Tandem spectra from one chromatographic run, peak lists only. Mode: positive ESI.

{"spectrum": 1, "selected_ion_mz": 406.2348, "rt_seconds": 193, "ms2": [[395.2272, 100], [395.7287, 56], [404.2398, 52], [177.1118, 42], [262.1266, 31], [132.1078, 25], [228.9850, 25], [397.1317, 25], [232.1239, 24], [403.2098, 24], [404.1733, 24], [389.2328, 24], [114.0878, 23], [161.0608, 23], [373.1117, 23], [333.1048, 22], [342.2089, 22], [311.2747, 22], [374.1194, 22], [233.1104, 21], [299.1673, 21], [403.6974, 21], [133.0954, 21], [303.1418, 20], [286.1310, 20], [312.0264, 20], [402.4271, 20], [253.0763, 20]]}

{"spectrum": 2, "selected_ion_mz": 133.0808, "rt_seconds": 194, "ms2": [[133.0770, 100], [113.9649, 56], [114.1058, 34], [116.9664, 33], [118.0492, 33], [107.0749, 31], [121.0931, 31]]}

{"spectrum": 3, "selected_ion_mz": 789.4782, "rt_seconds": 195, "ms2": [[474.4198, 100], [134.0660, 79], [781.5960, 76], [192.0743, 68], [731.1904, 67], [621.0261, 64], [727.1069, 64], [469.0823, 63], [597.2094, 63], [280.1316, 61], [133.0680, 60], [335.1675, 60], [436.1904, 60], [619.1779, 60], [702.2923, 60], [673.1763, 59], [414.0542, 55], [631.6329, 55], [189.0775, 53], [301.1395, 53], [105.0688, 52], [203.1698, 52], [289.0874, 52], [327.1076, 51], [659.6158, 51], [293.1172, 49], [400.9360, 49], [508.1454, 49]]}

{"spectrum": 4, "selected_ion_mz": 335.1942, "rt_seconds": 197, "ms2": [[267.0826, 100], [202.0852, 97], [258.0742, 75], [294.2189, 74], [208.1378, 71], [107.0854, 67], [231.0104, 66], [103.0554, 62], [333.1737, 59], [144.1011, 51], [151.1137, 51], [155.0006, 48], [256.2681, 46], [318.1338, 44], [251.0676, 39], [281.8763, 26]]}

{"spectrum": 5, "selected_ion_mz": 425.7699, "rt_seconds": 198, "ms2": [[417.7472, 100], [417.2391, 60], [414.7626, 35], [419.2373, 24], [423.2350, 23], [415.2603, 22], [133.0859, 21], [254.1400, 17], [213.9334, 16], [188.0997, 16], [232.1325, 16], [210.1176, 16], [357.1068, 16], [418.2426, 16], [379.0862, 15], [161.0637, 15], [139.0442, 14], [197.0481, 14], [95.0796, 14], [146.0905, 12], [391.1991, 12], [176.1013, 12], [321.1827, 12], [348.1580, 12], [373.1895, 12], [406.2458, 12], [423.7759, 12]]}

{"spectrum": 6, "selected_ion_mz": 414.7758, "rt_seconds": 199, "ms2": [[406.7444, 100], [210.1176, 70], [387.9981, 64], [181.0576, 57], [413.1806, 57], [239.0635, 56], [327.1440, 55], [221.1423, 54], [370.1207, 52], [265.1610, 48], [357.0128, 48], [405.1629, 47], [297.0174, 46], [309.2111, 46], [203.0850, 45], [243.1481, 45], [256.1630, 44], [177.1167, 43], [226.1969, 43], [397.2635, 43], [399.1257, 43], [95.0486, 42], [132.8616, 42], [167.0689, 42], [254.0686, 42], [413.1442, 41], [155.0774, 40], [166.0948, 40]]}

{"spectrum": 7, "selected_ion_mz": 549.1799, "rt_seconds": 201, "ms2": [[538.5090, 100], [97.0670, 92], [206.8253, 91], [427.1251, 84], [369.2179, 77], [526.4928, 77], [199.1570, 75], [344.2041, 73], [419.1966, 73], [452.9215, 73], [181.0523, 72], [445.1045, 72], [223.1131, 70], [282.0201, 70], [313.2058, 70], [339.8214, 70], [509.9779, 70], [527.4979, 70], [319.1498, 69], [469.2555, 67], [491.3018, 67], [510.9894, 67], [295.1276, 66], [403.9224, 66], [527.0156, 66], [237.0925, 64], [467.2404, 64], [291.9163, 62]]}

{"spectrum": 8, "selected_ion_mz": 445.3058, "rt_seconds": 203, "ms2": [[439.2425, 100], [436.7720, 57], [443.1647, 48], [309.1062, 45], [437.7841, 42], [403.2149, 41], [183.1225, 40], [218.0950, 38], [131.8522, 35], [278.9310, 35], [109.1025, 33], [261.1071, 33], [439.2842, 32], [263.1318, 31], [440.2481, 31], [353.1318, 30], [436.1952, 30], [349.1985, 29], [206.1562, 29], [402.8314, 29], [413.2172, 29], [271.9402, 28], [396.8632, 27], [294.0894, 27], [177.1062, 26], [302.1111, 26], [443.3263, 25], [279.9056, 24]]}

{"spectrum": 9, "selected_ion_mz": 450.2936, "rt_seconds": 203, "ms2": [[199.1305, 100], [177.1121, 92], [221.1403, 75], [195.1209, 49], [243.1499, 47], [439.2633, 46], [393.0195, 42], [155.0998, 40], [353.2100, 37], [349.2169, 36], [133.0888, 34], [178.1199, 34], [354.9106, 34], [216.9094, 32], [265.1672, 32], [287.6821, 32], [433.1128, 31], [249.1418, 31], [448.2678, 31], [431.1631, 30], [447.7675, 30], [311.2087, 29], [371.2317, 29], [419.4003, 29], [165.0528, 28], [344.1191, 28], [428.7633, 28], [429.1507, 28]]}

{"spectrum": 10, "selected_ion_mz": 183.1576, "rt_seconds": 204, "ms2": [[156.1398, 100], [97.9680, 35], [159.9722, 35], [141.9609, 31], [151.0452, 21], [143.9340, 20], [113.9606, 19], [143.9602, 19], [144.0035, 17], [154.0582, 17], [145.1013, 16], [181.0859, 16], [127.0932, 16], [153.0522, 11], [144.1369, 9], [109.0630, 9], [155.0601, 7]]}

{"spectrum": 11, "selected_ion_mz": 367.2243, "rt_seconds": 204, "ms2": [[251.1245, 100], [305.0092, 70], [252.3177, 65], [309.1676, 62], [365.1476, 58], [188.9601, 57], [355.7019, 55], [365.1970, 54], [207.8624, 51], [270.9762, 51], [267.1539, 49], [287.3346, 48], [304.2521, 48], [318.1978, 48], [311.1806, 47], [324.0240, 46], [105.0689, 45], [348.1060, 45], [187.0884, 44], [231.1526, 44], [240.0645, 44], [268.1015, 44], [300.0980, 44], [275.0728, 43], [293.1448, 43], [217.0794, 40], [195.1061, 38], [289.8224, 38]]}

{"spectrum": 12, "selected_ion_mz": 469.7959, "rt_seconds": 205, "ms2": [[458.7835, 100], [461.2617, 92], [467.2575, 87], [133.0876, 85], [265.1708, 80], [467.2976, 72], [468.2531, 63], [177.1100, 58], [459.2940, 55], [451.1742, 52], [239.1497, 46], [340.2140, 46], [462.2643, 46], [155.1010, 45], [451.7746, 45], [210.1147, 45], [216.0691, 45], [243.1551, 44], [419.1069, 44], [342.9242, 43], [433.0797, 43], [466.2558, 43], [327.2124, 42], [450.7737, 42], [87.0032, 41], [113.0596, 41], [240.1662, 41], [311.1490, 40]]}

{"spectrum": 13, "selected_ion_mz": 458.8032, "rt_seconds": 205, "ms2": [[295.6884, 100], [275.1917, 84], [450.8024, 78], [177.1180, 77], [221.1351, 77], [251.0235, 77], [457.1400, 77], [436.7646, 74], [450.2609, 73], [233.0928, 68], [294.0961, 68], [390.0390, 66], [144.0820, 64], [268.0689, 62], [294.1780, 62], [232.1308, 61], [371.1244, 59], [391.0260, 59], [210.1176, 58], [291.0602, 55], [421.1380, 55], [454.3539, 55], [263.0269, 54], [298.1880, 54], [252.1124, 53], [457.2515, 53], [218.0185, 50], [400.3152, 49]]}

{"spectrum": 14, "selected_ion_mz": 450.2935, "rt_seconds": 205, "ms2": [[199.1289, 100], [225.1417, 91], [221.1388, 81], [393.1496, 81], [249.1010, 78], [243.1543, 75], [177.1181, 73], [87.1239, 72], [123.0455, 67], [265.1643, 66], [133.0890, 64], [411.1447, 64], [411.2011, 64], [379.0048, 63], [315.0113, 61], [338.0520, 61], [399.2371, 61], [307.0979, 60], [267.1217, 58], [436.2325, 58], [167.0708, 57], [184.0634, 57], [225.1089, 57], [349.2169, 57], [259.0917, 55], [336.1888, 55], [229.1813, 54], [345.2052, 54]]}

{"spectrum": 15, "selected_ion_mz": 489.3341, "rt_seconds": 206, "ms2": [[480.8023, 100], [483.2734, 97], [481.2997, 68], [483.7774, 45], [472.2933, 22], [484.2863, 21], [113.0596, 15], [297.2060, 15], [254.1382, 14], [196.0884, 14], [418.0524, 13], [124.0851, 13], [188.1076, 13], [442.0449, 13], [174.0766, 12], [339.7222, 12], [383.1492, 12], [411.1848, 12], [240.0829, 12], [439.2464, 12], [455.2958, 12], [221.0995, 12], [483.8410, 12], [277.2220, 11], [305.1586, 11], [337.0210, 11], [133.0847, 10], [149.0927, 10]]}

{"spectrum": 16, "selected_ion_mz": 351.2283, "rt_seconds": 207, "ms2": [[349.1592, 100], [79.9030, 65], [236.0977, 64], [349.2279, 62], [294.2154, 60], [326.7985, 59], [261.0394, 58], [291.3011, 56], [295.1958, 55], [349.2002, 55], [215.0786, 51], [309.1550, 51], [334.2068, 51], [142.1230, 50], [151.0525, 50], [224.7954, 50], [110.0460, 49], [159.1778, 47], [225.0789, 46], [236.9545, 46], [127.0774, 45], [313.1105, 45], [349.1015, 44], [260.0791, 42], [171.1721, 41], [315.1454, 40], [204.0928, 37], [235.0898, 37]]}

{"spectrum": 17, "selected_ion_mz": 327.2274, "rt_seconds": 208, "ms2": [[285.2805, 100], [177.0505, 71], [191.1766, 55], [109.0837, 48], [169.0492, 48], [279.9786, 48], [109.1066, 47], [286.2883, 46], [198.8902, 44], [302.0867, 44], [141.0859, 42], [213.1105, 42], [209.1121, 42], [222.9050, 42], [292.2052, 41], [124.0762, 40], [163.1156, 39], [291.1924, 39], [325.1639, 39], [307.0559, 37], [267.2745, 36], [229.1963, 35], [297.1031, 33], [267.1574, 32], [268.1568, 31], [288.2797, 31], [304.2867, 30], [247.2546, 28]]}

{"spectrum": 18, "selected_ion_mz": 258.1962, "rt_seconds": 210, "ms2": [[217.9950, 100], [171.0680, 92], [143.1044, 90], [240.1570, 88], [173.1537, 86], [213.1251, 84], [97.1022, 82], [150.0467, 82], [256.2745, 82], [244.1357, 80], [159.9595, 78], [238.0524, 78], [144.0557, 76], [215.1404, 67], [235.9663, 65], [125.0022, 63], [198.1025, 57], [243.1170, 47], [243.8094, 47], [237.9450, 45], [242.7635, 45], [234.9923, 39], [155.0378, 37], [125.1001, 22], [198.1978, 16]]}

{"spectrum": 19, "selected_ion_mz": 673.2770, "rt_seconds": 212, "ms2": [[181.0498, 100], [343.1024, 26], [331.1493, 19], [301.2437, 15], [294.1952, 13], [383.2314, 13], [287.0616, 12], [108.0244, 11], [339.2349, 11], [253.0928, 11], [440.1856, 11], [199.0642, 10], [395.2120, 10], [313.1178, 10], [669.2133, 10], [281.3456, 10], [313.0912, 10], [211.0909, 10], [250.1102, 10], [250.1795, 10], [296.0958, 9], [137.0605, 9], [224.0772, 9], [247.0640, 9], [575.3235, 9], [139.0349, 9], [133.0499, 9], [471.2102, 9]]}

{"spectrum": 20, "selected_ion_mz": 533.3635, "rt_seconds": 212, "ms2": [[524.8247, 100], [196.0858, 60], [382.1181, 54], [472.7145, 54], [133.0841, 51], [525.3234, 51], [531.3098, 51], [405.7562, 50], [220.1746, 49], [527.7950, 46], [323.2080, 44], [371.1130, 44], [455.5425, 44], [315.0397, 43], [515.3212, 43], [184.0770, 42], [383.1613, 42], [438.7090, 42], [399.0941, 40], [523.3109, 39], [525.8357, 39], [527.3065, 39], [309.1938, 38], [355.1281, 38], [365.1649, 38], [531.2520, 38], [267.1511, 36], [465.1525, 36]]}

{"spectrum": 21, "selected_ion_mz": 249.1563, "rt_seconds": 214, "ms2": [[247.1673, 100], [169.9898, 90], [113.0597, 84], [123.9943, 80], [95.0273, 73], [187.1103, 55], [195.1340, 53], [187.2029, 25], [215.7886, 12], [183.9987, 10]]}

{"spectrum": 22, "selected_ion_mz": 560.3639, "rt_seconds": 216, "ms2": [[243.1525, 100], [557.3870, 66], [498.4955, 65], [507.5817, 65], [557.8444, 63], [266.1798, 62], [319.1253, 61], [509.9964, 60], [118.0972, 57], [222.1366, 57], [324.1283, 57], [429.2172, 57], [558.8395, 57], [408.7360, 56], [529.3096, 56], [519.4902, 55], [296.0721, 52], [221.1442, 49], [287.1697, 49], [464.0163, 49], [538.3225, 49], [289.1490, 48], [133.0867, 47], [143.0737, 47], [331.1117, 47], [535.0981, 47], [293.0941, 46], [132.9972, 45]]}

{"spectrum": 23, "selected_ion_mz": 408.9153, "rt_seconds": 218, "ms2": [[177.1196, 100], [188.1034, 99], [276.1567, 80], [406.9036, 66], [404.2308, 61], [206.7854, 60], [401.9178, 60], [331.1117, 59], [374.8909, 58], [285.1098, 56], [144.0774, 54], [210.1132, 53], [239.1008, 52], [254.1319, 51], [392.2117, 51], [397.0895, 51], [81.9598, 50], [403.2256, 50], [248.7999, 49], [395.9247, 49], [379.6525, 48], [382.2623, 48], [401.2200, 48], [406.2517, 48], [323.8453, 45], [277.0881, 44], [366.9964, 43], [145.0152, 42]]}

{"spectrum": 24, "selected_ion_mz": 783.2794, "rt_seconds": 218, "ms2": [[331.1117, 100], [181.0525, 94], [633.7416, 84], [88.0234, 83], [396.0157, 83], [182.0526, 81], [343.1163, 80], [780.8749, 80], [464.0506, 78], [564.1490, 78], [691.0548, 75], [228.1466, 73], [662.7181, 73], [371.1747, 72], [205.0893, 70], [329.1088, 69], [370.1403, 64], [715.2887, 64], [391.1642, 62], [427.2365, 62], [576.9431, 62], [743.9672, 61], [231.0893, 59], [367.2519, 59], [627.1767, 59], [781.4589, 59], [200.0428, 58], [316.1676, 58]]}

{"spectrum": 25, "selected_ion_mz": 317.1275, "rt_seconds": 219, "ms2": [[315.2233, 100], [307.2030, 97], [165.1809, 95], [231.0683, 91], [257.0688, 91], [271.0783, 77], [238.0959, 75], [182.9935, 68], [300.1089, 68], [287.1395, 65], [279.2240, 62], [299.1548, 60], [301.0403, 60], [309.0157, 60], [98.9780, 55], [281.1791, 55], [285.9034, 55], [291.0437, 55], [156.9791, 54], [279.8760, 54], [109.0320, 52], [259.0794, 51], [199.0984, 46], [195.0787, 45], [173.0153, 43], [282.1336, 43], [262.0343, 42], [277.1232, 42]]}

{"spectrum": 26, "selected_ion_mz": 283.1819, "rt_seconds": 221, "ms2": [[131.0037, 100], [211.0737, 94], [212.0751, 75], [267.0083, 71], [268.1540, 71], [189.1197, 69], [111.0755, 65], [167.1379, 63], [165.0735, 62], [223.0837, 62], [107.0470, 60], [182.0848, 57], [205.1235, 57], [95.0603, 55], [217.1442, 55], [207.1089, 54], [213.0935, 52], [152.9835, 51], [197.0652, 48], [265.2489, 46], [280.1590, 43], [209.1298, 42], [122.1007, 35], [251.8884, 28], [197.8565, 20], [207.0831, 17], [234.2581, 8]]}

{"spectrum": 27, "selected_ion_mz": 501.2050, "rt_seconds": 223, "ms2": [[441.1531, 100], [442.1545, 34], [455.1520, 15], [460.9052, 15], [498.2892, 14], [228.1404, 12], [479.9933, 11], [180.0765, 11], [475.1188, 11], [368.0949, 11], [455.2539, 11], [227.0717, 10], [441.0503, 10], [153.0524, 10], [89.0399, 10], [191.0831, 10], [339.1727, 10], [481.1928, 9], [485.3528, 9], [291.1317, 9], [445.7808, 9], [397.1766, 8], [468.2649, 8], [499.0729, 8], [341.2353, 8], [350.0767, 8], [457.1664, 8], [493.1429, 8]]}

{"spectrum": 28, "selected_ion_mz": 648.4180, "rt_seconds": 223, "ms2": [[646.3879, 100], [645.8746, 73], [265.1643, 44], [102.0700, 32], [177.1061, 30], [452.9299, 29], [644.3846, 29], [147.0468, 27], [337.1400, 27], [333.1637, 27], [331.2126, 26], [448.1699, 26], [161.0637, 26], [582.8600, 26], [416.0613, 25], [323.2221, 24], [335.1764, 24], [506.5415, 24], [507.8007, 24], [523.1240, 24], [626.2195, 24], [646.1688, 24], [646.3522, 24], [646.9089, 24], [441.2631, 24], [394.0971, 23], [425.1328, 23], [507.2941, 23]]}

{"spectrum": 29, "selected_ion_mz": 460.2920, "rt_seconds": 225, "ms2": [[221.1391, 100], [166.0922, 71], [199.1241, 70], [243.1527, 64], [133.0856, 63], [307.1812, 46], [331.1654, 45], [265.1373, 43], [320.8724, 41], [155.0997, 39], [235.7890, 39], [144.0771, 39], [287.1827, 39], [210.1118, 38], [453.2720, 36], [246.0701, 36], [296.1880, 36], [234.1145, 35], [331.7305, 35], [339.7332, 35], [102.0679, 34], [199.0755, 34], [319.1211, 34], [338.1286, 34], [251.1590, 33], [322.1890, 33], [393.2599, 33], [107.0463, 32]]}

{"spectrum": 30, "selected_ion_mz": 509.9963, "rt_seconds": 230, "ms2": [[506.2947, 100], [505.9563, 87], [504.2964, 80], [210.1153, 75], [491.2773, 58], [199.1234, 57], [243.1544, 53], [267.1608, 41], [505.6912, 38], [463.2618, 37], [483.3076, 35], [417.2516, 35], [507.2791, 33], [301.8379, 33], [302.1733, 32], [166.0885, 31], [331.2019, 31], [366.2341, 31], [473.8183, 31], [502.9756, 31], [489.4776, 30], [345.8665, 30], [168.1063, 29], [196.0857, 29], [300.1981, 29], [326.9750, 29]]}

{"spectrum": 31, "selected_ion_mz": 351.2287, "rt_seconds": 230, "ms2": [[299.1854, 100], [233.1263, 98], [153.9645, 92], [322.0964, 89], [212.1097, 85], [221.1115, 85], [167.0752, 80], [311.1246, 80], [349.2037, 80], [179.9883, 74], [333.2029, 72], [115.9661, 70], [252.0398, 69], [349.0163, 67], [100.8554, 66], [323.0792, 64], [200.0482, 61], [253.9324, 61], [280.1920, 61], [313.0157, 61], [327.2305, 59], [349.1692, 56], [311.1632, 54], [301.2056, 52], [307.1852, 51], [317.1517, 51], [291.2266, 48], [309.9254, 48]]}

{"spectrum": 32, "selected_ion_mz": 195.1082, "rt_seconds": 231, "ms2": [[155.0627, 100], [176.0196, 91], [91.0546, 89], [192.9831, 89], [164.9865, 82], [116.9646, 67], [156.9590, 67], [159.1127, 49]]}

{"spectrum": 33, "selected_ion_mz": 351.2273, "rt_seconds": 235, "ms2": [[349.2086, 100], [149.1009, 80], [264.0847, 66], [346.2617, 66], [169.1098, 62], [159.1210, 59], [234.1708, 58], [143.8584, 57], [160.1342, 56], [334.2089, 52], [151.1121, 49], [164.2087, 48], [261.0668, 48], [277.2768, 48], [153.0904, 47], [231.8806, 47], [287.2047, 47], [338.2150, 47], [87.8894, 44], [288.0822, 42], [235.1096, 39], [291.1535, 38], [333.1948, 35], [270.2577, 34], [279.0772, 32], [349.2376, 24], [349.0703, 22], [347.3437, 15]]}

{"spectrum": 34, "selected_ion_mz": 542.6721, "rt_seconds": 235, "ms2": [[265.1635, 100], [540.2923, 94], [221.1395, 89], [539.3104, 63], [345.8730, 58], [354.1408, 50], [190.1173, 47], [510.0088, 47], [468.1338, 46], [137.1277, 43], [201.0553, 43], [540.8927, 42], [295.6867, 41], [535.6575, 41], [535.5057, 40], [188.1061, 39], [500.9976, 39], [267.1558, 37], [469.3486, 37], [470.0171, 37], [502.0002, 37], [97.9182, 36], [307.1729, 36], [312.2258, 36], [341.3877, 35], [359.2253, 35], [166.0907, 34], [215.1179, 34]]}

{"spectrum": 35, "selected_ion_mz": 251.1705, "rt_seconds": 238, "ms2": [[249.1463, 100], [233.1597, 91], [115.9671, 86], [231.1305, 81], [156.9803, 74], [187.2317, 71], [191.1454, 69], [238.9427, 69], [195.1357, 57], [249.1850, 57], [233.0008, 53], [193.1202, 52], [211.9841, 47], [110.0428, 26], [205.1821, 21]]}

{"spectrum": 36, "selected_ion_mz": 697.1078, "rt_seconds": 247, "ms2": [[124.0866, 100], [390.2361, 97], [670.4105, 95], [679.4880, 95], [346.2082, 93], [603.6923, 93], [663.6884, 93], [695.4189, 93], [134.0885, 92], [388.7439, 85], [648.0392, 85], [343.1273, 84], [611.7221, 84], [428.7601, 82], [472.2874, 82], [397.2404, 80], [485.2924, 80], [551.5407, 80], [243.1520, 79], [409.1064, 79], [159.0442, 77], [221.1385, 77], [102.0672, 75], [182.1001, 75], [441.2725, 75], [686.3207, 75], [694.7443, 75], [588.0233, 74]]}

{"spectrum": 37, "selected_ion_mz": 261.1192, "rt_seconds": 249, "ms2": [[188.0852, 100], [247.2136, 96], [139.0059, 95], [199.1423, 89], [118.0765, 88], [259.1105, 86], [131.0603, 81], [223.1007, 81], [259.0850, 77], [165.1492, 68], [107.0475, 67], [135.0001, 65], [219.9378, 63], [126.8838, 54], [155.0643, 53], [180.1157, 51], [201.0676, 49], [209.0253, 49], [218.9827, 42], [159.8506, 30]]}

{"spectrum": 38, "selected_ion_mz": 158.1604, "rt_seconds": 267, "ms2": [[158.1572, 100], [97.9697, 45], [138.9516, 30], [149.8507, 28], [115.9820, 27], [141.9632, 27], [147.8503, 26], [143.0081, 25], [149.9773, 23], [98.9748, 20], [146.9637, 18], [130.0613, 13], [123.0444, 7]]}

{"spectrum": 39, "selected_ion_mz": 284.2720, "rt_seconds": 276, "ms2": [[242.1655, 100], [214.8774, 93], [131.0036, 89], [200.1720, 85], [266.2477, 85], [210.2590, 81], [266.1762, 81], [200.9385, 80], [238.0985, 76], [212.0807, 74], [193.1212, 72], [264.2352, 72], [146.9986, 70], [244.9510, 70], [149.0126, 67], [263.0075, 67], [204.1754, 63], [227.1946, 61], [225.2283, 56], [240.8668, 54], [226.0952, 52], [247.2234, 52], [75.1091, 48], [282.3544, 37], [238.1200, 33]]}

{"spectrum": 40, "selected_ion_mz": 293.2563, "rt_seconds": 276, "ms2": [[160.1327, 100], [161.1345, 26], [239.1282, 25], [160.1559, 22], [233.9107, 22], [281.1520, 21], [273.2299, 21], [276.1035, 20], [291.1586, 19], [160.0754, 18], [209.0490, 18], [236.8812, 16], [153.1286, 15], [128.0664, 15], [140.1068, 15], [241.2066, 15], [242.0912, 15], [211.0763, 15], [275.1851, 14], [107.0855, 13], [146.1025, 13], [120.8545, 13], [235.0076, 13], [274.2167, 13], [165.0681, 6], [228.0802, 6], [209.9879, 3]]}

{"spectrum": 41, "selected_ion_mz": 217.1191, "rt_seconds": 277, "ms2": [[157.1010, 100], [198.1530, 76], [214.9416, 72], [166.1154, 71], [171.8549, 69], [177.0850, 66], [176.8388, 41]]}

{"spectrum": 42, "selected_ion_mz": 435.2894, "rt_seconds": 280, "ms2": [[336.8088, 100], [433.2645, 97], [387.8644, 80], [375.9464, 71], [249.9304, 68], [329.0466, 68], [400.0719, 68], [433.1288, 68], [307.2474, 67], [411.9999, 65], [415.2616, 65], [281.7124, 64], [355.2250, 62], [273.1321, 61], [375.1713, 61], [303.1594, 59], [418.2961, 59], [283.2574, 58], [309.1827, 58], [359.9962, 58], [184.0712, 56], [432.2525, 56], [295.2263, 55], [343.1228, 53], [417.2224, 51], [433.1973, 51], [182.9822, 48], [247.1230, 48]]}

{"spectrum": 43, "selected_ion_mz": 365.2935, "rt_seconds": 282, "ms2": [[262.2120, 100], [317.6617, 82], [308.3122, 71], [240.2324, 69], [172.8316, 67], [363.2581, 62], [262.9879, 60], [211.0327, 59], [126.0521, 56], [159.0823, 54], [149.0148, 51], [248.9406, 51], [165.1319, 50], [309.2737, 50], [333.1598, 50], [244.9912, 47], [290.1812, 47], [125.1378, 45], [142.8972, 45], [212.0688, 45], [308.2668, 42], [324.9555, 42], [139.0464, 40], [200.8452, 28], [345.0828, 21], [213.2730, 8], [94.9205, 6]]}

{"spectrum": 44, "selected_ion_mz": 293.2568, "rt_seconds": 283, "ms2": [[160.1353, 100], [180.8809, 28], [143.1305, 25], [275.1982, 23], [271.0121, 23], [171.0992, 21], [163.0140, 21], [247.1638, 21], [254.8716, 20], [274.2171, 19], [140.1091, 17], [162.1437, 17], [206.9854, 17], [171.1408, 15], [247.1044, 15], [290.2933, 15], [165.9435, 15], [175.1151, 15], [273.2113, 15], [256.8800, 14], [291.1754, 8], [291.3079, 5]]}

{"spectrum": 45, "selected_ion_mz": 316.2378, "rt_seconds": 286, "ms2": [[135.0033, 100], [271.2025, 96], [257.1068, 88], [144.9217, 87], [261.2295, 83], [229.0882, 77], [300.7778, 75], [201.1220, 73], [314.3410, 62], [218.1892, 58], [106.8633, 54], [280.9420, 25], [212.0113, 12], [262.0953, 12], [269.1094, 10]]}

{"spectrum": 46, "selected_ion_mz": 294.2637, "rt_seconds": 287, "ms2": [[160.1317, 100], [274.2224, 70], [171.1254, 63], [277.2158, 61], [142.1303, 59], [273.0999, 59], [275.1226, 59], [169.0442, 56], [227.0568, 53], [195.1841, 48], [275.1919, 48], [242.1626, 47], [252.9790, 44], [292.1512, 40], [133.9765, 39], [235.0230, 37], [280.0689, 37], [95.0875, 36], [177.1646, 36], [134.9964, 34], [178.9009, 31], [292.2226, 31], [160.1535, 28], [209.1153, 28], [262.8690, 28], [120.1232, 22], [235.0444, 17], [117.9415, 11]]}

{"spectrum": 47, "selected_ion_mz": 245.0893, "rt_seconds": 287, "ms2": [[130.1194, 100], [194.1267, 97], [131.9727, 89], [180.1328, 80], [220.0421, 78], [229.0734, 77], [243.0835, 75], [81.9545, 74], [109.1339, 74], [169.0212, 74], [186.9718, 74], [142.1257, 72], [130.9651, 71], [96.1324, 69], [158.9572, 69], [200.8120, 69], [226.1824, 63], [100.0858, 62], [126.9499, 58], [203.9910, 58], [206.9230, 58], [243.0493, 54], [160.1412, 51], [205.1265, 51], [179.9940, 46], [200.0289, 35], [200.9558, 20], [187.0235, 18]]}

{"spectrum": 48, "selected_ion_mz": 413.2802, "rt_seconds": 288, "ms2": [[308.1735, 100], [411.2444, 86], [301.1578, 75], [340.0422, 75], [353.1965, 74], [322.2041, 70], [211.0681, 69], [361.8953, 69], [239.1626, 67], [259.0795, 66], [286.2737, 64], [367.2751, 64], [411.2787, 60], [371.1520, 56], [397.1415, 56], [411.3368, 56], [367.0001, 55], [249.1110, 53], [397.2508, 53], [234.0786, 51], [272.1245, 51], [375.1765, 51], [317.9607, 49], [410.9398, 49], [379.3040, 48], [393.2576, 48], [399.2220, 47], [405.3001, 47]]}

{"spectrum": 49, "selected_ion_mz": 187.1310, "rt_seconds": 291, "ms2": [[174.1033, 100], [100.9556, 95], [152.0744, 70], [161.0717, 64], [141.1879, 59], [163.9405, 54], [140.9988, 47], [145.9514, 47], [117.9590, 34], [125.9945, 24]]}

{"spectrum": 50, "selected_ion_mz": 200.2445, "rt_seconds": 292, "ms2": [[155.1068, 100], [167.9802, 75], [164.0551, 74], [176.9741, 67], [182.9586, 62], [172.0770, 61], [142.9762, 54], [159.9674, 47], [151.9787, 44]]}

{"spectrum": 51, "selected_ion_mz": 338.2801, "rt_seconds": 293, "ms2": [[250.1707, 100], [279.0146, 95], [139.9941, 79], [284.0024, 79], [127.1092, 78], [179.9433, 76], [218.9396, 76], [248.9445, 76], [270.9736, 76], [321.3118, 76], [137.0969, 72], [242.1041, 72], [181.0821, 71], [276.9578, 69], [230.7358, 67], [285.2243, 67], [126.9836, 66], [293.8647, 62], [320.0362, 60], [140.0553, 52], [246.9112, 50], [266.0112, 43], [222.0538, 35], [176.8815, 21]]}

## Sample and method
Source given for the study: Homo sapiens
Mass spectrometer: maXis
Study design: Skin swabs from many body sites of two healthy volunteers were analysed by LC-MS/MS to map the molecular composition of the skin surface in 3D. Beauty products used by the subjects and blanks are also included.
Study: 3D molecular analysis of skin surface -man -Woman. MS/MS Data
